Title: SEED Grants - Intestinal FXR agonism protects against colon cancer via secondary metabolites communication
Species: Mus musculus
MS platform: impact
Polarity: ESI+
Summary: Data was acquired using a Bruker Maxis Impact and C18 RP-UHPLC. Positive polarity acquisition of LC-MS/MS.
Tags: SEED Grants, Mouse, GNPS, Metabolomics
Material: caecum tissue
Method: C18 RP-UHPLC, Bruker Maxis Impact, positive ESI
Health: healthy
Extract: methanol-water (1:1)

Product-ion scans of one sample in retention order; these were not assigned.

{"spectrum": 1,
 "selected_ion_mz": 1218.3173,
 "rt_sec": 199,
 "mass_to_charge": [374.0677,390.0426,391.0473,408.0542,409.0596,534.0846,535.0841,552.0958,553.0998,554.1034,570.1038,696.1363,697.1477,714.1487,715.1522,716.1526,732.1774,858.1874,876.2017,877.2074,878.2033,1038.2562,1039.2601,1040.2579,1200.2979,1201.2999,1218.3186],
 "relInt": [0.026,0.261,0.061,0.105,0.025,0.235,0.060,0.229,0.065,0.024,0.020,0.033,0.020,1.000,0.368,0.124,0.021,0.030,0.537,0.224,0.074,0.195,0.089,0.047,0.066,0.026,0.619]}

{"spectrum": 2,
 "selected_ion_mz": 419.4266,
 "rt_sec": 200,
 "mass_to_charge": [84.9589,98.9768,125.0166,131.0154,138.0514,146.0941,152.0203,161.0158,161.0267,167.0175,170.0356,170.9963,191.0214,192.0434,201.0078,212.0367,228.0238,231.1015,273.0913,275.1020,294.0612,304.0912,322.0544,341.6577,344.0524,348.0881,349.0849,364.0701,374.0657,375.0675,376.0687,376.3122,389.9837,390.0435,391.0444,408.0527],
 "relInt": [0.052,0.054,0.076,0.088,0.122,0.073,0.084,0.093,0.099,0.052,0.054,0.064,0.056,0.061,0.069,0.051,0.053,0.052,0.054,0.054,0.080,0.061,0.070,0.054,0.062,0.556,0.080,0.054,0.599,0.090,0.075,0.068,0.061,1.000,0.381,0.221]}

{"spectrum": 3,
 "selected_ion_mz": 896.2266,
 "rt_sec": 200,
 "mass_to_charge": [97.0275,166.0875,201.1298,223.0456,280.0866,341.1348,348.0909,349.0929,374.0654,375.0670,390.0449,391.0451,392.0532,408.0544,409.0583,410.0831,464.1375,520.1198,533.5266,552.0949,553.0912,562.1161,571.1090,588.5828,650.8231,710.6880,714.1441,715.1610,724.2438,732.1575,733.1564,734.1765,737.2177,876.2110,894.2155,896.2208],
 "relInt": [0.055,0.033,0.033,0.039,0.038,0.035,0.057,0.034,0.037,0.053,0.180,0.043,0.076,1.000,0.177,0.064,0.036,0.064,0.034,0.038,0.061,0.050,0.037,0.035,0.035,0.036,0.045,0.037,0.046,0.185,0.033,0.121,0.040,0.040,0.114,0.252]}

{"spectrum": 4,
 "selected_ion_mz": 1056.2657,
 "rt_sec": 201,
 "mass_to_charge": [214.0691,348.0894,374.0634,385.2146,390.0440,391.0458,391.0658,408.0530,409.0568,534.0874,539.5491,552.0958,553.1055,554.0959,555.1148,695.7907,696.1304,714.1478,715.1656,716.1617,734.1484,831.4774,840.1818,841.2106,876.2021,877.2067,878.2049,879.2077,894.2054,894.2693,895.2181,896.2400,897.2281,1038.2493,1039.2821,1056.2634],
 "relInt": [0.053,0.075,0.114,0.051,0.284,0.065,0.074,0.934,0.228,0.082,0.066,0.658,0.193,0.053,0.061,0.064,0.076,0.479,0.151,0.067,0.053,0.049,0.167,0.071,1.000,0.232,0.153,0.059,0.182,0.062,0.056,0.083,0.067,0.171,0.085,0.812]}

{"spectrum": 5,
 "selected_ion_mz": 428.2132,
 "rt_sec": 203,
 "mass_to_charge": [86.0973,93.0427,101.0651,110.0724,111.0701,115.0379,120.0801,123.1175,124.1207,159.0656,169.0685,171.0227,172.0364,176.0901,179.0213,180.1140,181.0939,189.1136,204.0836,208.1097,209.0926,214.0643,216.1229,217.1042,217.1333,218.1493,232.0730,233.0779,233.1633,242.1406,245.1287,252.0937,252.1629,312.0950,345.1628,356.1730],
 "relInt": [0.055,0.057,0.036,0.501,0.038,0.120,0.075,0.095,0.042,0.298,0.035,0.060,0.035,0.043,0.037,0.043,0.051,0.066,0.051,0.073,0.092,0.035,1.000,0.045,0.493,0.066,0.181,0.043,0.054,0.118,0.227,0.039,0.038,0.047,0.039,0.040]}

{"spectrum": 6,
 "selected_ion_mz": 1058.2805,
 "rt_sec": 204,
 "mass_to_charge": [97.0258,171.0618,175.0344,311.0668,353.1019,374.0647,390.0434,391.0478,392.0491,408.0507,408.1447,410.0663,474.0677,534.0871,535.0854,536.0775,552.0979,552.1601,553.0975,554.1062,570.1033,696.1391,714.1469,714.2438,714.3662,715.1518,716.1489,717.1619,858.1935,876.2053,877.2109,878.2122,896.2301,898.2297,1056.2615,1058.2854],
 "relInt": [0.024,0.031,0.035,0.023,0.027,0.047,0.366,0.067,0.044,0.095,0.033,0.043,0.024,0.357,0.067,0.050,0.252,0.028,0.068,0.059,0.027,0.035,1.000,0.025,0.027,0.352,0.105,0.047,0.050,0.314,0.186,0.073,0.035,0.033,0.136,0.463]}

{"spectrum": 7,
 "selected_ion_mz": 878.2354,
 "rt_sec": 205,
 "mass_to_charge": [157.0975,167.0435,213.0461,215.0307,257.0948,260.1356,357.1014,367.1391,374.0617,376.0926,388.1121,392.0765,398.1346,399.0819,536.1212,537.1246,538.1245,549.2307,578.7295,588.1222,602.0283,605.0131,617.2037,622.0258,627.7432,633.8657,662.1380,662.1750,680.1600,698.1710,699.1792,726.5495,768.0677,860.2083,866.8486,878.2310],
 "relInt": [0.055,0.055,0.047,0.042,0.043,0.052,0.054,0.042,0.141,0.044,0.052,0.134,0.043,0.056,1.000,0.379,0.087,0.051,0.065,0.044,0.047,0.071,0.045,0.052,0.056,0.044,0.071,0.056,0.097,0.833,0.194,0.069,0.044,0.082,0.055,0.779]}

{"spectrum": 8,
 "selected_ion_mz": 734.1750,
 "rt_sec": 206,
 "mass_to_charge": [348.0862,349.0902,374.0662,375.0705,390.0432,391.0383,408.0530,409.0551,410.0500,552.0974,553.0977,622.0217,732.1584,734.1784],
 "relInt": [0.335,0.063,0.147,0.027,0.152,0.027,1.000,0.260,0.071,0.059,0.032,0.034,0.039,0.174]}

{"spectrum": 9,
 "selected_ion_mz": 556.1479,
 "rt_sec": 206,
 "mass_to_charge": [84.0734,147.0433,162.0586,187.1575,195.0819,201.1440,262.0658,267.1643,269.1289,279.0486,295.0398,348.0840,348.2003,349.0884,374.0669,375.0695,376.0732,376.1041,377.0798,378.9720,392.0766,392.2081,393.0795,394.0730,395.0504,397.1233,400.1206,401.1414,409.0558,422.0790,434.1360,447.1543,454.7622,473.1325,501.1703,556.1431],
 "relInt": [0.023,0.025,0.030,0.026,0.032,0.022,0.025,0.021,0.021,0.021,0.026,0.664,0.022,0.154,0.201,0.047,0.051,0.021,0.033,0.022,1.000,0.023,0.256,0.027,0.029,0.026,0.022,0.021,0.032,0.029,0.021,0.029,0.035,0.037,0.023,0.402]}

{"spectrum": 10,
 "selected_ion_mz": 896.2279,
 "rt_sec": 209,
 "mass_to_charge": [277.1411,348.0865,374.0648,390.0408,391.0446,392.0547,408.0533,409.0579,410.0513,534.0844,535.0878,536.0792,537.1090,552.0952,553.0956,554.1013,570.1107,678.1359,696.1362,697.1357,714.1490,715.1520,716.1490,894.2177,896.2273],
 "relInt": [0.021,0.057,0.057,0.867,0.203,0.073,0.289,0.061,0.025,0.603,0.127,0.027,0.020,0.348,0.114,0.046,0.026,0.039,0.083,0.026,1.000,0.418,0.087,0.045,0.605]}

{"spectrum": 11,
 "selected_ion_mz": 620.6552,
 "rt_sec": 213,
 "mass_to_charge": [125.9900,245.9356,247.9307,267.9395,269.9378,274.9288,287.9492,289.9432,290.9258,291.9380,309.9504,329.9593,331.9539,333.9512,349.9663,351.9604,353.9550,371.9671,373.9668,391.9741,393.9717,411.9810,413.9787,414.9658,415.9729,455.9855,457.9834,475.9924,476.9951,477.9883,478.9865,540.0064,541.0122,558.0168,559.0231,602.0195],
 "relInt": [0.029,0.023,0.023,0.024,0.029,0.025,0.031,0.040,0.026,0.040,0.031,0.035,0.076,0.025,0.023,0.065,0.026,0.027,0.022,0.037,0.192,0.025,0.104,0.023,0.126,0.204,0.061,0.156,0.027,0.332,0.047,1.000,0.119,0.283,0.037,0.022]}

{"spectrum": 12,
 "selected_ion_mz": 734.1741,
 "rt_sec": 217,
 "mass_to_charge": [348.0863,349.0904,374.0648,375.0682,390.0424,391.0465,392.0442,408.0527,409.0520,410.0479,534.0834,535.0882,552.0951,553.0984,734.1744],
 "relInt": [0.146,0.034,0.091,0.021,1.000,0.276,0.061,0.268,0.054,0.025,0.218,0.059,0.174,0.045,0.335]}

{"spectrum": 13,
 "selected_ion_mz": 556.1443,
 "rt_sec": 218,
 "mass_to_charge": [109.0640,136.0779,183.1006,230.1699,240.9975,255.0171,255.0940,263.1544,297.0651,317.6602,337.9218,348.0862,349.0881,363.1118,374.0662,375.0720,376.0725,380.0938,389.6863,390.1726,392.0784,393.0780,394.0765,417.1363,429.0747,434.0916,435.0800,464.0909,494.1046,513.7144,534.7756,536.1219,537.1191,538.1321,554.1283,556.1454],
 "relInt": [0.028,0.037,0.041,0.024,0.029,0.026,0.043,0.028,0.024,0.025,0.036,0.647,0.067,0.040,0.985,0.269,0.032,0.034,0.025,0.032,0.912,0.279,0.027,0.024,0.037,0.029,0.026,0.041,0.065,0.026,0.027,0.080,0.031,0.028,0.306,1.000]}

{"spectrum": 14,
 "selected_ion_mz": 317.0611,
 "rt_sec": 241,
 "mass_to_charge": [111.0819,115.0686,131.0528,137.0453,139.0551,148.0746,149.0595,150.0623,156.0912,174.0854,185.0599,189.0941,199.0851,211.0322,215.0602,227.0332,239.0277,240.0322,241.0742,243.0912,253.0431,254.0457,256.1378,268.1788,270.1148,275.1428,279.3089,281.0340,283.0454,285.0768,285.8096,303.0731,314.8213,314.8739,315.1989,317.0587],
 "relInt": [0.047,0.041,0.043,0.050,0.041,0.041,0.147,0.040,0.064,0.055,0.042,0.058,0.043,0.040,0.044,0.057,0.393,0.094,0.048,0.040,1.000,0.171,0.054,0.054,0.051,0.047,0.055,0.120,0.041,0.067,0.041,0.042,0.039,0.048,0.057,0.047]}

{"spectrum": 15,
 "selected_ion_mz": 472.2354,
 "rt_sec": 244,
 "mass_to_charge": [100.9942,142.0940,145.0986,148.1148,159.1154,165.0659,166.0881,175.1194,177.1707,182.0942,183.1021,184.1067,201.0719,204.1143,219.0667,231.0737,232.0368,238.0291,248.0634,251.1469,264.0907,274.1873,278.0498,300.9219,314.1351,315.2380,320.0493,333.0922,337.1174,345.2311,357.9096,390.2002,396.9397,398.1475,424.2191,472.2380],
 "relInt": [0.044,0.038,0.028,0.030,0.029,0.028,0.035,0.028,0.037,0.158,1.000,0.198,0.032,0.028,0.034,0.027,0.037,0.030,0.031,0.030,0.031,0.037,0.028,0.039,0.028,0.038,0.032,0.030,0.030,0.045,0.028,0.028,0.029,0.028,0.037,0.028]}

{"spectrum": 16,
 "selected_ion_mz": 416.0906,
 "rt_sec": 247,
 "mass_to_charge": [112.0477,127.0308,130.0671,132.0440,155.0254,158.0593,169.0462,172.0318,174.0505,181.0412,197.0376,198.0388,202.0456,203.0532,208.0585,209.0378,215.0484,216.0477,217.0419,222.1399,245.1806,254.1170,266.0741,267.0791,280.0889,281.0919,298.1011,308.0857,309.0826,315.0829,324.1044,326.0972,327.0956,336.0831,354.0882,369.0569],
 "relInt": [0.072,0.067,0.125,0.190,0.839,0.122,0.164,0.077,0.224,0.297,1.000,0.090,0.094,0.114,0.071,0.366,0.308,0.126,0.070,0.074,0.074,0.073,0.415,0.088,0.384,0.191,0.135,0.523,0.161,0.088,0.078,0.393,0.131,0.244,0.100,0.068]}

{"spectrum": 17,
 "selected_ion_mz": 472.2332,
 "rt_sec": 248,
 "mass_to_charge": [182.0974,183.1025,184.1064],
 "relInt": [0.111,1.000,0.130]}

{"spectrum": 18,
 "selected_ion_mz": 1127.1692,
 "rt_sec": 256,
 "mass_to_charge": [86.0985,130.0632,136.0719,139.0481,142.0639,159.0911,160.0933,187.1424,197.1231,203.0805,236.1013,281.1257,316.1859,340.1633,344.1438,350.1436,368.1567,369.1512,375.1504,389.1645,410.2001,451.1940,504.1945,620.3423,640.2779,673.8257,674.3103,678.2344,765.3755,790.2341,807.2796,808.2714,970.4020,993.3367,1010.7601,1054.4855],
 "relInt": [0.102,0.121,0.079,0.078,0.125,1.000,0.157,0.074,0.097,0.479,0.169,0.190,0.101,0.139,0.078,0.205,0.157,0.067,0.069,0.119,0.115,0.149,0.080,0.075,0.069,0.094,0.129,0.088,0.080,0.073,0.090,0.111,0.080,0.085,0.069,0.082]}

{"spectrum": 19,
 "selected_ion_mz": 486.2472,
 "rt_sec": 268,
 "mass_to_charge": [134.1082,157.1036,171.1185,173.1302,175.1102,175.1521,183.1151,196.1113,197.1185,197.1595,198.1210,203.0410,331.1568,337.2521,389.2797,411.2910,483.2251,484.2272],
 "relInt": [0.022,0.034,0.021,0.034,0.033,0.039,0.024,0.102,1.000,0.023,0.249,0.022,0.026,0.023,0.023,0.022,0.028,0.022]}

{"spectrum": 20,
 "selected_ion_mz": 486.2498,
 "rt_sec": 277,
 "mass_to_charge": [107.0494,107.0886,135.0849,135.1161,137.1397,145.1001,149.1304,156.0848,167.0246,171.1198,173.1307,175.1462,187.1471,189.1364,191.1408,196.1131,197.1186,198.1196,203.1420,207.1159,255.0843,257.2015,260.1212,269.1862,274.1851,291.8923,301.1790,310.9902,327.0708,403.2628,407.3011,415.2363,453.3031,465.2464,469.3031,471.3055],
 "relInt": [0.045,0.044,0.079,0.043,0.042,0.072,0.040,0.045,0.050,0.057,0.061,0.053,0.099,0.040,0.121,0.095,1.000,0.058,0.100,0.040,0.046,0.042,0.040,0.067,0.042,0.051,0.056,0.043,0.044,0.073,0.061,0.048,0.051,0.055,0.046,0.042]}

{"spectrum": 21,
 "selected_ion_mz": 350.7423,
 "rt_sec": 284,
 "mass_to_charge": [125.0639,202.0740,229.0622,233.1898,239.0303,275.0813,284.0711,286.0886,287.0696,288.0757,289.0732,292.0629,302.0802,303.0792,304.0981,305.0974,307.0746,312.0658,315.0713,316.0692,320.0652,321.0689,328.0778,329.0661,330.0776,333.0715,338.0785,339.0729,348.0861,349.0936,350.7405],
 "relInt": [0.021,0.024,0.021,0.037,0.052,0.035,0.021,0.027,0.104,0.039,0.033,0.021,0.064,0.027,0.084,0.036,0.028,0.038,0.030,0.040,0.040,0.031,0.030,0.036,0.130,0.035,0.024,0.025,1.000,0.170,0.064]}

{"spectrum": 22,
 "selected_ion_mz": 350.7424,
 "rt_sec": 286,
 "mass_to_charge": [101.0573,107.0462,130.0718,132.0654,142.0760,157.1007,193.9776,201.1033,215.0505,239.0240,252.0288,258.0655,274.1764,275.0466,275.0714,277.0518,286.0899,287.0662,288.0721,289.0871,292.1874,302.0793,303.0852,304.0967,305.2145,307.0712,308.0851,320.0680,328.0887,329.0658,330.0746,333.0775,338.0703,348.0866,349.0907,349.1996],
 "relInt": [0.057,0.050,0.050,0.051,0.048,0.049,0.067,0.051,0.054,0.173,0.073,0.108,0.052,0.063,0.102,0.063,0.138,0.199,0.066,0.079,0.058,0.210,0.088,0.189,0.049,0.097,0.050,0.052,0.062,0.142,0.254,0.099,0.105,1.000,0.223,0.056]}

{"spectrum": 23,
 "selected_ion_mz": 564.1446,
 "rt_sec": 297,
 "mass_to_charge": [110.0716,124.0910,132.0566,135.0870,169.0170,214.1808,243.1222,249.1157,250.0371,251.1892,262.0451,265.1775,269.0556,279.1440,283.0397,311.1149,324.9053,334.6588,363.1708,376.1009,403.2338,413.3032,446.1170,447.1227,463.1993,491.1167,503.1298,504.1383,505.1339,505.2349,506.1362,507.1441,508.1400,549.2343,562.1429,564.1444],
 "relInt": [0.019,0.021,0.018,0.018,0.023,0.022,0.022,0.018,0.018,0.017,0.018,0.026,0.022,0.018,0.018,0.018,0.022,0.026,0.017,0.020,0.017,0.024,0.057,0.031,0.019,0.028,0.038,0.037,0.478,0.020,0.218,0.048,0.017,0.025,0.031,1.000]}

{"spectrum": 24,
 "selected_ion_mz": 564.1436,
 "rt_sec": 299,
 "mass_to_charge": [107.0731,140.0679,149.1351,153.0742,157.0860,189.1229,200.1498,257.1428,325.1281,355.2644,408.0121,413.4149,420.2112,424.3954,431.2813,434.0433,443.1889,446.1081,447.2479,449.2915,465.2487,466.3875,484.2025,502.2538,503.1266,505.1331,506.1403,525.7530,528.2753,535.1431,547.2858,549.2755,561.3193,562.1456,562.3163,564.1448],
 "relInt": [0.049,0.100,0.044,0.044,0.044,0.039,0.039,0.045,0.038,0.039,0.039,0.037,0.038,0.039,0.125,0.039,0.062,0.038,0.069,0.037,0.076,0.054,0.036,0.036,0.038,0.640,0.218,0.051,0.043,0.039,0.041,0.045,0.102,0.064,0.088,1.000]}

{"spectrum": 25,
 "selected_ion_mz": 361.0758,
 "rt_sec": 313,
 "mass_to_charge": [276.0955,286.0800,287.0736,302.0794,304.0981,328.0674,330.0785,346.0721,348.0865,349.0896,361.0711],
 "relInt": [0.022,0.022,0.028,0.074,0.051,0.038,0.057,0.022,1.000,0.220,0.022]}

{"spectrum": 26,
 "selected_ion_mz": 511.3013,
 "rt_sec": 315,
 "mass_to_charge": [85.0629,108.0452,120.0809,124.0411,124.0824,125.0698,126.0772,135.0078,159.0961,173.0924,177.0119,177.1245,183.1173,189.1626,193.1578,200.1322,203.1213,203.1815,211.0662,225.0418,245.0923,300.9014,321.1375,329.0154,381.9534,395.7213,409.1566,419.2166,456.3212,461.1120,484.2940,491.2859,493.0003,495.3107,509.3228,511.3022],
 "relInt": [0.039,0.046,0.042,0.083,0.038,0.036,0.036,0.032,0.031,0.036,0.037,0.034,0.032,0.040,0.032,0.053,0.034,0.037,0.036,0.038,0.039,0.035,0.046,0.038,0.032,0.033,0.108,0.032,0.033,0.069,0.038,0.039,0.039,0.049,0.036,1.000]}

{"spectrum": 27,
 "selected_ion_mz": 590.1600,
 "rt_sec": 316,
 "mass_to_charge": [161.0104,172.0430,200.1348,201.0740,202.0488,231.1656,243.0547,267.1263,310.2276,314.9264,358.0717,390.0387,391.0449,409.1587,428.2480,472.1350,473.1353,482.2737,518.1312,518.2107,529.1522,530.1525,531.0959,531.1472,531.2233,531.3918,532.1492,533.1602,544.2766,549.4302,572.1604,573.1580,573.4006,588.1610,588.2865,590.1595],
 "relInt": [0.011,0.011,0.012,0.011,0.011,0.011,0.011,0.012,0.012,0.013,0.026,0.049,0.011,0.036,0.017,0.046,0.017,0.011,0.011,0.011,0.048,0.016,0.020,0.524,0.014,0.012,0.175,0.046,0.011,0.013,0.013,0.012,0.011,0.053,0.011,1.000]}

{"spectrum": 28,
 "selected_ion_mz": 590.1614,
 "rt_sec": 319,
 "mass_to_charge": [95.0903,113.0852,134.0673,140.1073,166.9412,183.0831,189.1618,204.0611,231.0983,247.1599,248.1389,261.1150,271.2131,282.1651,323.2069,327.1718,390.0424,421.3091,449.3224,455.2547,459.1553,462.2633,472.0988,472.1362,473.1337,529.1519,531.1472,531.2951,532.1490,533.1497,547.2576,567.2723,568.1711,575.3059,588.1689,590.1630],
 "relInt": [0.023,0.027,0.022,0.023,0.020,0.020,0.026,0.020,0.021,0.021,0.027,0.020,0.022,0.023,0.021,0.024,0.029,0.026,0.020,0.035,0.025,0.023,0.021,0.051,0.023,0.023,0.580,0.027,0.205,0.059,0.043,0.021,0.021,0.048,0.026,1.000]}

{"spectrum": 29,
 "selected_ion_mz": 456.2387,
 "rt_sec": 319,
 "mass_to_charge": [145.1022,173.1327,175.1480,182.0973,183.1024,184.1062,201.1612,205.1575,233.1551,273.1837],
 "relInt": [0.024,0.032,0.025,0.143,1.000,0.171,0.030,0.021,0.029,0.022]}

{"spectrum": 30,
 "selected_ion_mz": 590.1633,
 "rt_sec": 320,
 "mass_to_charge": [95.0859,141.0684,168.1175,175.1400,180.0927,194.0212,252.1600,264.0302,272.1722,292.1560,313.1423,323.0080,342.9625,364.1288,365.3175,394.2528,395.2406,415.2346,454.1768,456.1700,472.1331,507.2477,512.3206,529.1463,529.2731,531.1440,531.3561,532.1495,533.1591,549.3141,557.2676,566.3250,580.3021,587.2540,588.1647,590.1622],
 "relInt": [0.033,0.036,0.039,0.028,0.029,0.033,0.031,0.028,0.040,0.030,0.032,0.034,0.030,0.029,0.028,0.029,0.034,0.029,0.029,0.029,0.049,0.030,0.032,0.060,0.037,0.511,0.030,0.129,0.075,0.035,0.031,0.031,0.041,0.029,0.066,1.000]}

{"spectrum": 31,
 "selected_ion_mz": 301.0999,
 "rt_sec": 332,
 "mass_to_charge": [98.9772,119.0497,120.9714,128.0478,148.0271,157.0457,163.1009,172.0269,180.9833,189.0473,195.1091,200.0178,201.1133,212.0458,213.0272,215.0738,225.0452,227.0284,240.0354,241.0076,241.0412,242.0164,242.0414,248.8852,250.0596,250.1099,253.0446,254.0513,255.0545,256.0528,257.1123,258.1297,283.0905,284.0942,285.0943,301.0981],
 "relInt": [0.042,0.032,0.029,0.046,0.030,0.051,0.040,0.106,0.031,0.035,0.034,0.067,0.028,0.033,0.030,0.030,0.030,0.166,0.460,0.027,0.172,0.029,0.038,0.030,0.030,0.048,0.590,0.783,0.220,0.049,0.036,0.036,1.000,0.306,0.054,0.049]}

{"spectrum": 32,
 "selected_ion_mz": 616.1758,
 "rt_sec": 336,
 "mass_to_charge": [127.0496,154.0552,165.1272,166.0884,174.0531,178.0654,193.1211,213.9983,243.1747,270.0665,283.0608,283.2113,285.1453,287.0968,290.2544,299.1391,341.2249,350.2019,371.9638,429.2029,455.3299,479.0727,498.1523,527.3064,538.3860,555.1750,556.1728,556.2628,557.1611,557.3307,558.1661,559.1650,573.3290,601.1582,614.1740,616.1766],
 "relInt": [0.008,0.009,0.013,0.009,0.009,0.009,0.008,0.008,0.009,0.009,0.009,0.009,0.011,0.008,0.010,0.009,0.010,0.011,0.008,0.008,0.010,0.010,0.017,0.011,0.008,0.052,0.010,0.011,0.403,0.008,0.140,0.040,0.013,0.017,0.051,1.000]}

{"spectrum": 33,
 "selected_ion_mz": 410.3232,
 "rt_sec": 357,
 "mass_to_charge": [93.0711,95.0839,107.0850,119.0832,121.0986,135.1171,147.1151,149.1299,161.1331,163.1500,175.1486,187.1479,189.1655,195.1352,201.1632,207.1395,209.1538,211.1492,215.1790,221.1535,229.1974,233.1503,235.1706,243.1765,243.2115,247.1662,249.1811,261.1838,275.1987,276.2032,321.2586,337.2560,339.2690,355.2611,357.2782,358.2812],
 "relInt": [0.038,0.049,0.036,0.047,0.054,0.114,0.118,0.058,0.102,0.043,0.094,0.048,0.079,0.050,0.087,0.042,0.037,0.038,0.116,0.109,0.056,0.033,0.053,0.031,0.064,0.089,0.056,0.100,0.082,0.035,0.048,0.039,0.092,0.067,1.000,0.196]}

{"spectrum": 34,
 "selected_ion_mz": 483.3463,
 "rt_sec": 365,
 "mass_to_charge": [95.0820,110.1067,111.0794,121.0467,121.0917,137.0575,137.1297,145.0935,149.0964,163.1425,171.1172,173.1304,179.0513,191.1433,191.1760,196.1083,197.1190,198.1259,203.0887,210.0336,211.1325,217.0061,227.1234,262.1043,279.2360,299.2518,317.0974,317.1626,327.0537,338.9253,351.9524,405.3436,411.3410,413.3037,472.9353,483.3401],
 "relInt": [0.044,0.060,0.048,0.041,0.044,0.051,0.039,0.042,0.047,0.040,0.068,0.083,0.053,0.039,0.039,0.039,0.063,0.078,0.046,0.048,0.043,0.046,0.058,0.078,0.046,0.042,0.040,0.039,0.039,0.045,0.050,0.045,0.061,0.041,0.039,1.000]}

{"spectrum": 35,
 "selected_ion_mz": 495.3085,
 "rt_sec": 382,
 "mass_to_charge": [93.0730,116.0333,148.0896,170.9925,172.1047,176.0345,182.8935,207.9637,223.0715,236.8623,242.9509,258.8919,320.9018,322.8461,345.2756,350.9873,364.2665,364.7534,380.3054,437.3687,441.3360,452.9039,477.3567,479.3177,493.2021,493.2862,495.3101],
 "relInt": [0.027,0.019,0.019,0.018,0.021,0.016,0.018,0.030,0.032,0.016,0.026,0.028,0.017,0.016,0.021,0.021,0.017,0.024,0.019,0.019,0.017,0.022,0.019,0.044,0.018,0.064,1.000]}

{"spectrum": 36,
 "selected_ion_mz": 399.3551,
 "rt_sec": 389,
 "mass_to_charge": [296.2947,297.2964],
 "relInt": [1.000,0.228]}

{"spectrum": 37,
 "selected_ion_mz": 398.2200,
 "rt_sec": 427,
 "mass_to_charge": [131.0013,142.9976,149.0086,155.0127,156.9780,157.0154,158.9959,161.0165,163.0245,167.0349,170.9971,172.9915,174.9906,176.9897,177.0061,185.0107,187.0250,189.0059,191.0004,199.0245,203.0201,213.0416,215.0585,217.0346,239.0657,255.0815,267.0876,284.0915,289.0928,335.1676,337.1806,339.2193,353.1751,355.1923,356.1973,357.2340],
 "relInt": [0.265,0.223,0.236,0.194,0.239,0.303,0.290,0.195,0.214,0.252,0.475,0.230,0.945,0.255,0.262,0.897,0.187,0.892,0.307,0.492,0.344,0.222,0.424,0.190,0.179,0.212,0.278,0.289,0.284,0.334,0.749,0.370,0.361,1.000,0.273,0.208]}

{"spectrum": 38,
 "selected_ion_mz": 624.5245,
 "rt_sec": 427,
 "mass_to_charge": [413.9759,455.9868,475.9919,477.9875,540.0055,541.0060,558.0146,622.0287],
 "relInt": [0.021,0.023,0.026,0.044,0.132,0.023,0.043,1.000]}

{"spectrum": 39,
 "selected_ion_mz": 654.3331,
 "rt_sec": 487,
 "mass_to_charge": [147.1170,239.0477,295.1045,337.0267,338.0266,393.0878,469.1165,525.1824,526.1838,527.1882,581.2422,582.2438,583.2502,637.3058,638.3111,639.3112],
 "relInt": [0.049,0.031,0.028,0.083,0.026,0.163,0.027,0.223,0.079,0.022,1.000,0.290,0.088,0.530,0.171,0.038]}

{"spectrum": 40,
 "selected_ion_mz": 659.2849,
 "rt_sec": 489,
 "mass_to_charge": [97.0122,133.9619,149.9924,156.0033,161.0817,192.1805,209.1521,223.2014,228.8027,238.9958,243.1472,259.9984,305.9538,321.1938,338.2710,341.9815,344.2738,352.7057,389.2355,392.8381,417.9630,434.3251,447.8859,497.4051,525.0145,547.5827,569.1029,583.2309,583.2761,641.3657,659.2889],
 "relInt": [0.101,0.061,0.065,0.067,0.061,0.054,0.061,0.067,0.074,0.060,0.056,0.063,0.086,0.091,0.055,0.063,0.069,0.060,0.063,0.073,0.064,0.069,0.059,0.059,0.057,0.059,0.066,0.064,0.056,0.057,1.000]}
